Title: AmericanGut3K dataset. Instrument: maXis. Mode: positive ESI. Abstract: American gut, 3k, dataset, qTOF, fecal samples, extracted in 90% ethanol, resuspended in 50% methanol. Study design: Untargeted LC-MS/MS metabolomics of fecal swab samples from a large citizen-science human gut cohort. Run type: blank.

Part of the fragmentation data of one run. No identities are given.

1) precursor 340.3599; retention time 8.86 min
mz,intensity
338.3476,100
109.0998,38
322.3190,29
114.0983,27
83.0830,26
216.0850,26
323.3365,25
303.3114,23
125.0945,22
213.2056,22
321.3091,21
200.2086,18
314.8259,18
142.1176,18
254.2433,16
200.1912,15
239.0897,14
325.1925,14
122.0705,14
210.2143,14
295.1852,14
336.3554,13

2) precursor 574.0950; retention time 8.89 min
mz,intensity
117.0906,100
175.1315,54
186.1247,36
233.1776,29
244.1643,28
215.1456,24
465.3376,16
81.0323,16
115.0788,14
291.2169,12
414.9610,12
87.0404,12
279.1945,11
301.1374,11
193.8785,10
244.1013,10
259.8584,10
320.2374,10
173.1167,9
239.9955,9
405.1358,9
302.2069,9
371.2356,9
221.1452,9
572.3970,9
139.0740,8
242.1879,8
258.2031,8

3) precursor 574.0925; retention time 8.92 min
mz,intensity
117.0896,100
215.1466,70
186.1246,50
175.1332,48
291.2195,48
81.0304,45
244.1663,38
233.1738,28
273.1873,21
108.0862,20
118.0911,20
234.1816,19
176.1335,17
371.2374,17
241.1698,14
302.1958,13
429.2868,13
313.1998,11
572.0371,11
262.1713,10
87.0423,10
99.0740,9
239.9436,9
291.1641,9
75.0405,9
200.1184,9
239.0908,9
279.1891,9

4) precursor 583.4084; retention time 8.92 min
mz,intensity
186.1238,100
282.2785,38
389.2556,32
117.0908,26
398.9353,24
101.0582,23
175.1324,21
362.2589,21
175.1518,19
463.1776,19
102.0981,18
281.2921,17
439.2887,17
233.1710,17
301.2031,17
429.2636,17
81.0280,16
157.1290,16
308.2871,16
215.1474,15
302.2008,15
573.3734,15
234.1702,15
283.2789,15
339.1708,15
371.2373,15
101.0943,14
157.0939,14

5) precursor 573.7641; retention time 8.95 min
mz,intensity
117.0906,100
175.1340,69
186.1238,63
215.1446,45
233.1766,36
487.3235,25
99.0797,20
131.0711,19
81.0696,17
291.2207,16
87.0414,14
447.3040,13
292.2269,13
204.1598,12
221.1513,12
157.1175,11
216.1384,11
505.3442,11
146.1126,10
195.1457,10
214.1346,10
554.4402,10
154.1180,10
140.0673,10
175.1038,10
273.1772,10
410.3185,10
429.2897,10

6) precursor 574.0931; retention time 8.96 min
mz,intensity
117.0890,100
175.1318,54
81.0279,47
215.1422,36
186.1252,33
108.0856,23
291.2161,23
233.1769,22
115.0731,22
273.1897,20
101.0962,16
302.7104,11
234.1766,10
279.1920,10
195.7966,9
545.3621,9
177.1220,9
195.1533,8
234.9164,8
389.2545,8
244.1639,8
200.1183,8
185.1203,7
279.9701,7
87.0420,7
408.2736,7
485.3489,7
528.3608,7

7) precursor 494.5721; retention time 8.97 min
mz,intensity
494.5662,100
492.5497,6
242.2865,5
462.1446,4
98.9805,3
177.1654,3
244.1492,3
115.0764,3
243.0277,2
319.7976,2
253.8646,2
308.8141,2
332.0991,2
489.7939,2
271.3165,2
390.1774,2
157.1201,2
377.1953,2
329.7972,2
492.0154,2
492.4641,2
313.2010,2
438.0717,2

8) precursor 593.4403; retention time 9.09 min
mz,intensity
117.0901,100
233.1771,39
175.1309,36
215.1446,33
273.1900,17
87.0436,16
291.2137,15
186.1259,14
349.2599,14
216.1439,13
590.4113,13
204.1568,12
81.0262,12
137.1050,12
299.3111,12
311.3051,12
353.2792,11
425.3081,11
176.1324,11
590.0571,10
203.1293,10
234.1734,10
296.9021,10
157.1260,9
259.8486,9
447.3008,9
448.2903,8
145.1744,8

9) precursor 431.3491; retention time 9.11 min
mz,intensity
429.2864,100
175.0783,39
98.9827,35
167.0676,29
429.3700,24
428.2891,20
137.0593,20
193.0865,18
413.3417,18
258.2333,17
408.9245,17
207.1082,16
161.0580,16
139.0762,14
168.0713,14
173.0911,13
361.2641,13
147.1861,12
165.0554,12
205.1258,12
403.2910,12
109.0589,12
151.0666,12
191.1067,12
370.7756,12
416.9363,12
217.1160,11
348.2583,11

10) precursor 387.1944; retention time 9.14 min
mz,intensity
387.1955,100
385.2590,38
341.1919,28
338.3401,13
111.1080,10
340.3372,10
299.0663,10
221.0457,8
261.7788,8
271.1263,8
276.0907,8
339.3403,7
342.1966,7
109.0626,7
216.9555,7
385.2139,6

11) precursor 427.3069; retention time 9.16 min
mz,intensity
427.3028,100
167.0695,19
111.1168,14
127.0339,8
241.1966,8
221.1145,7
425.2082,7
207.1713,7
205.1217,6
277.2115,6
365.9967,6
173.1155,6
137.0614,5
151.0693,5
349.2297,5
424.4983,5
203.1126,5
219.1321,5
189.0542,5
425.3205,5
175.0736,4
275.2024,4
175.1224,4

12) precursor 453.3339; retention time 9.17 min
mz,intensity
187.0354,100
451.3698,8
98.9866,8
399.3191,8
188.0466,7
186.0972,7
436.3402,6
371.1560,6
450.2098,6
199.1946,5
451.1003,5
190.9048,5
449.3028,5
205.0507,5
239.1479,5
284.8204,5
451.2589,4
393.2060,4
191.1385,4
393.1293,4

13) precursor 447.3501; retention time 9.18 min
mz,intensity
445.2397,100
149.0219,25
167.0356,18
445.1884,18
445.3102,12
165.0843,7
277.1072,7
360.0274,7
117.0904,6
142.1664,6
149.1330,6
393.0911,6
177.1611,5
217.1206,5
444.3246,5
165.1642,4
266.0201,4

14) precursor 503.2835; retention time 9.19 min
mz,intensity
503.2858,100
162.9058,18
501.3425,14
501.3745,9
334.2173,9
458.2927,8
193.1632,8
214.0388,8
279.1956,8
410.1049,8
244.2257,7
342.2719,7
399.2186,7
317.1247,6
289.9471,6
265.1686,5
499.1528,5
457.2791,5
485.2970,5
384.2506,5

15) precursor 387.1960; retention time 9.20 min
mz,intensity
385.2600,100
330.9998,30
128.1113,29
167.1766,27
341.1909,26
367.2758,26
270.2796,24
215.8674,24
80.9447,18
115.9594,16
283.1427,15
215.1841,13
384.2773,13
299.1427,12
371.2745,12

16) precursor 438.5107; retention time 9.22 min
mz,intensity
98.9837,100
100.9874,8
87.0442,6
212.2400,6
264.1867,5
242.2844,4
203.1289,4
320.1914,4
422.3563,4

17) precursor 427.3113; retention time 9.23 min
mz,intensity
424.5071,100
143.9564,95
84.0865,82
117.0765,70
227.1259,64
425.2552,64
425.3636,61
137.1307,57
175.1338,52
203.0987,52
254.1696,52
119.0495,50
352.8511,50
83.0807,48
85.0998,48
393.3211,48
408.3916,48
165.0955,43
191.1053,43
408.1619,39

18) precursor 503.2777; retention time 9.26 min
mz,intensity
503.2835,100
501.3457,25
457.2774,13
83.0195,8
97.1030,6
458.2796,6
178.1247,5
201.1676,5
347.2335,5
501.0182,5
147.1154,5
347.0781,5
363.7589,4
501.3907,4
399.2355,4
167.0682,4
441.3166,4
173.1086,4
461.2984,4
494.7248,3

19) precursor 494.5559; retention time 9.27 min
mz,intensity
492.5457,100
98.9807,58
491.3184,49
160.0854,48
223.1181,45
270.3112,42
170.0522,40
326.8017,40
242.2887,38
438.4982,38
213.1137,37
309.2536,37
327.2029,37
277.8123,35
290.8018,35
245.0724,34
87.0447,32
125.1293,32
151.0703,32
180.8825,32
364.1723,32
435.3677,32
441.7969,31
475.3572,31
200.1977,29
243.2865,29
491.1273,29
246.8054,26

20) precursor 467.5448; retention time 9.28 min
mz,intensity
229.0527,100
89.0599,98
241.1870,80
101.0578,63
410.3531,61
268.9975,59
355.0835,59
213.1850,54
398.3335,54
435.3904,50
276.1534,48
465.2793,48
465.3532,46
203.1774,43
162.9107,41
464.5208,41
334.1823,39
387.4091,39
190.9034,37
288.0067,37

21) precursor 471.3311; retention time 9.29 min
mz,intensity
471.3246,100
468.5476,10
468.4016,5
277.2205,4
291.8036,4
84.0412,4
469.3389,4
469.0331,4
178.1351,4
469.4124,4
229.0510,3
354.0361,3
430.3307,3
173.1447,3
190.8981,3
231.1824,3
466.1747,3

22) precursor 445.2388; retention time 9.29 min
mz,intensity
445.2376,100
443.3314,94
399.2344,21
149.0244,12
149.0415,8
162.9735,8
180.0711,8
401.3115,8
443.1378,8
308.1526,6
187.0322,6
317.2343,6
370.1033,6
376.2899,5

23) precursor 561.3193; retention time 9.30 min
mz,intensity
561.3248,100
559.3821,84
310.3125,55
282.2792,53
327.3328,18
559.5198,17
124.0883,12
299.3115,10
354.2778,8
559.2786,7
309.3347,7
372.8873,7
223.9953,7
310.2840,7
500.3166,6
191.0931,6
328.3422,6
327.1939,5
227.1038,5
559.1094,5
353.2258,5
137.1366,4
281.2955,4
134.9834,4
522.5184,4
133.0870,4
223.2117,4
283.2827,4

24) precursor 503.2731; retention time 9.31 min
mz,intensity
457.2791,100
415.2473,82
501.2931,82
501.3398,80
495.8718,69
336.1281,65
458.2830,63
175.1479,59
234.1791,59
177.1616,57
489.4324,55
154.9960,53
365.7043,47
400.2403,47
501.4803,43
411.2740,37
155.9742,35
457.2282,35
445.2972,33

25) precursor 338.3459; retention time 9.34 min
mz,intensity
338.3408,100
195.1729,15
321.3065,15
97.1057,12
269.1146,12
213.2044,11
111.1136,10
170.0059,10
233.2274,9
303.3053,9
167.1813,8
83.0443,7
121.1001,7
123.0780,7
83.0825,7
153.1263,7
203.1444,6
309.1343,6
194.1160,6
219.1716,5
226.2032,5
336.2880,5
304.3007,5

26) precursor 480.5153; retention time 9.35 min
mz,intensity
480.5167,100
87.0417,12
256.2613,11
311.1339,9
101.0550,9
256.2950,8
190.9048,8
177.1151,7
319.2298,7
374.1044,7
478.5444,7
466.3866,6
478.3216,6
228.2336,6
89.0578,5
173.0977,5
311.1105,5
436.3673,5
203.1350,5
440.9425,5
421.2091,5
183.2127,4
226.2273,4
240.2705,4
257.2670,4
203.0448,4
229.2318,4
420.2449,4

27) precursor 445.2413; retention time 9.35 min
mz,intensity
445.2405,100
443.3322,73
399.2410,29
399.3258,12
167.0307,11
428.2804,11
311.2834,10
167.0549,10
149.0199,9
181.9454,9
233.1779,9
429.2450,9
275.1258,8
145.0687,7
284.8129,7
192.1107,7
202.1096,6
341.1994,6
425.3094,6
223.0580,6
277.1107,6
400.2284,6
123.1148,5
440.3186,5

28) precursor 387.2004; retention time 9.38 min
mz,intensity
387.1993,100
385.2606,28
385.3583,17
385.2871,16
342.1917,10
341.2056,8
349.3587,8
215.0545,7
343.8445,7
167.1768,7
229.1392,5
259.2396,5
343.1577,5
143.1037,5
226.1013,5
371.0983,4
184.8895,4
322.3193,4
85.0998,4
284.2646,3

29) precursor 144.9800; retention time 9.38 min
mz,intensity
121.9643,100
131.9631,26
144.9788,19
122.9682,6

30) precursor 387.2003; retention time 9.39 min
mz,intensity
387.1985,100
385.2551,23
341.1946,20
205.1905,9
385.3411,8
385.2962,7
207.0308,6
230.9801,6
118.9677,5
80.9474,5
283.1507,4
269.0714,4
193.1225,3
266.1759,3
382.9409,3
82.9473,3
294.9580,3
383.8011,3

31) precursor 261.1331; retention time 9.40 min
mz,intensity
261.1313,100
175.0617,16
245.1592,10
232.0650,9
200.2018,8
109.0283,7
199.1458,6
215.0616,5
82.9442,5

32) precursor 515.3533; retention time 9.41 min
mz,intensity
515.3525,100
513.4985,15
171.8998,13
471.3867,10
469.3020,9
180.1117,9
159.1138,9
110.9615,8
203.0841,8
207.0958,8
467.3567,8
159.9614,7
181.9495,7
203.0454,7
87.0422,7
242.1486,7
134.0881,6
141.1271,6
147.1174,6
163.9675,6
357.1876,6
513.3242,6
284.2683,6
349.2125,6
513.3765,6
293.1479,6
512.3654,5
512.0040,5

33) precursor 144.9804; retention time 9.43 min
mz,intensity
121.9662,100
144.9808,71
131.9610,51
121.9439,12

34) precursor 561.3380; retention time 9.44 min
mz,intensity
559.3818,100
310.3123,37
282.2807,36
559.5259,24
327.3373,15
119.0827,11
515.3193,11
311.3201,9
316.2097,9
559.2691,7
159.9203,7
514.3824,7
490.2751,7
141.0732,7
495.2368,7
289.1624,6
137.1285,6
283.2804,6
309.3254,6
319.1501,6
377.9674,6
262.2284,6
124.0913,6
470.0587,6
320.2372,5
355.2004,5
436.3829,5
344.7834,5

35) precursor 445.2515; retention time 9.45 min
mz,intensity
443.2984,100
443.3352,97
107.0817,20
204.9737,15
317.7264,15
399.2319,14
202.1043,13
372.1999,12
151.0746,12
427.0956,11
89.0588,10
187.0381,10
344.0119,10
167.1361,9
425.3094,9
437.9143,8
425.8128,7
398.2332,7

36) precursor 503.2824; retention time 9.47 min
mz,intensity
503.2787,100
501.3823,17
501.3281,16
457.2687,15
458.2731,13
162.9088,10
501.5254,10
247.1733,9
400.2329,8
336.9622,7
226.1086,7
500.3828,7
485.3423,6
160.0812,6
186.0795,6
326.2214,6
120.0774,6
252.2268,6
205.1961,5
171.0102,5
500.2535,5
356.3012,5
399.2405,5
418.9879,5
431.7529,4
500.3451,4

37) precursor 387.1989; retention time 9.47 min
mz,intensity
387.1995,100
385.2567,36
385.3080,19
341.1863,16
339.3494,9
246.0012,8
379.4054,8
84.0456,7
262.9860,7
312.3523,7
178.1584,7
86.0605,6
109.0269,6
109.0525,6
331.3426,6
342.1748,5
341.8491,5
176.9865,4
223.0592,4

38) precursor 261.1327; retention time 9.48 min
mz,intensity
261.1314,100
175.0626,20
188.0700,10
254.8404,10
259.1377,9
90.9809,9
259.1140,8
203.1437,7
189.0683,7
190.0734,6
251.9106,5

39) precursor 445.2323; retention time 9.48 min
mz,intensity
443.3367,100
203.1816,13
399.2249,13
135.0837,10
341.1807,10
94.0338,8
96.0201,8
255.1569,8
310.3665,8
398.2596,8
443.2003,7
89.0568,6
199.0735,5
400.2405,5
307.1283,5

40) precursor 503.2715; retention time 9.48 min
mz,intensity
501.3374,100
501.3923,73
337.2262,41
245.1472,39
171.0625,35
457.2772,33
109.1034,32
168.0839,32
233.1778,32
293.1369,32
333.1313,32
214.9797,30
501.4875,30
306.2825,28
277.8086,27
321.2937,26
437.1966,26
488.4948,26
83.0814,24
485.3673,23
285.1852,22
314.8692,22
426.9953,22
457.2516,21
482.4602,21

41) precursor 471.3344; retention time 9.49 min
mz,intensity
468.4226,100
231.1952,87
468.5424,87
254.9843,60
271.1201,58
430.9837,58
155.0616,53
205.9032,53
231.0700,53
242.2812,53
149.1272,51
118.0859,44
284.1818,44
201.0204,38
469.3902,38
263.8007,36

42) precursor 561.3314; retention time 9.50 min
mz,intensity
559.3811,100
561.3255,85
282.2832,38
310.3112,25
559.5190,24
299.3016,8
311.3219,8
515.3224,7
309.3287,7
378.3894,7
123.1171,6
158.9692,6
124.0864,5
370.0296,5
514.5038,5
177.0141,5
281.3078,5
557.7800,5
101.0005,5
320.1366,4
278.1545,4
185.8932,4
547.5410,4

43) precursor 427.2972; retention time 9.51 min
mz,intensity
427.3034,100
90.9756,16
227.2055,10
384.1101,9
380.3168,8
165.0936,7
136.1323,7
259.1190,7
129.0748,6
425.7261,6
142.1235,5
167.1455,5
244.1315,5
164.0008,5
411.2635,5
425.3258,5
185.8895,4
295.2216,4
425.2644,4
161.9191,3
352.8213,3

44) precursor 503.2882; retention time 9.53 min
mz,intensity
503.2818,100
501.3501,27
457.2804,15
500.3670,9
458.2968,9
501.4080,9
489.0352,7
275.1197,7
454.5339,7
175.0090,6
190.9026,6
459.2809,6
383.0844,5
209.1167,5
239.9919,5
249.1892,5
399.2448,5
487.2755,5
501.2672,5
139.0728,4
427.2306,4
499.9679,4
500.0515,4
307.1928,4
483.2928,4

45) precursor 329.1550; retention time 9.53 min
mz,intensity
329.1553,100
282.2800,12
275.1969,12
327.2784,12
155.0945,10
327.2084,10
149.1367,10
117.9480,10
244.8836,8
141.1141,7
284.1532,7
327.2448,7
310.3100,7
162.9077,6
81.0685,6
174.9879,5
235.8902,5

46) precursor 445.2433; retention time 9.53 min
mz,intensity
445.2415,100
443.3315,26
399.2399,7
188.0730,5
443.1141,4
317.2265,4
240.0889,4
167.0297,4
185.1288,4
210.0913,3
263.1366,3
442.9791,3
284.0929,3
165.0936,3
400.2340,2

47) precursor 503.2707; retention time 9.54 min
mz,intensity
501.3425,100
457.2772,97
399.2348,69
335.1917,48
384.3007,45
87.0427,44
135.1171,42
336.8875,38
89.0453,37
222.9036,37
185.1505,35
293.2099,35
165.9299,31
465.1425,31
458.2800,30
412.2742,28
431.1494,28
483.3474,28
412.0861,27
444.3381,27
501.5158,25
338.9608,24
318.8607,23
455.9766,23
458.9942,23

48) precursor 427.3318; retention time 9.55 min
mz,intensity
90.9740,100
425.4558,82
208.1647,57
182.1283,54
325.2673,51
201.1182,45
385.1760,45
177.1132,37
204.1440,34
409.2386,34
425.3066,34
184.0765,31
241.0731,31
319.2960,31
287.0812,29
151.1476,26
341.1767,26
121.1042,25

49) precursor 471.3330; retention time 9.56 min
mz,intensity
471.3304,100
469.4194,8
219.0997,6
469.5412,5
335.0000,5
425.2736,4
468.4609,4
293.8187,4
468.4263,4
468.5403,4
342.7627,4
336.9869,3
468.5090,3
469.2788,3
469.3759,3

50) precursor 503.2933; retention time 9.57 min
mz,intensity
503.2858,100
501.3443,14
457.2777,12
295.1909,7
385.0966,5
311.3011,5
438.1868,4
186.9664,4
372.0111,4
363.8784,4
422.9532,3
277.0973,3
330.3780,3
407.0415,3
181.9442,3
241.1075,3
177.1611,3
190.9020,3
321.2817,3
400.2538,3
429.2520,3
442.3555,3
90.9767,3
301.1624,3
443.2726,3
233.1745,3
250.2569,3
324.3223,3

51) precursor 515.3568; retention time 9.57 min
mz,intensity
515.3634,100
190.9024,18
140.0773,8
512.5122,6
99.1161,5
256.2587,5
458.3119,5
98.9817,5
471.9738,5
513.5059,5
203.1443,5
509.5751,5
513.4591,5
176.9308,4
411.2618,4
165.0781,4
206.8761,4
284.8167,4
493.2824,4
369.2445,4
469.3091,3
509.4064,3
477.4834,3
259.1054,3
472.8831,3
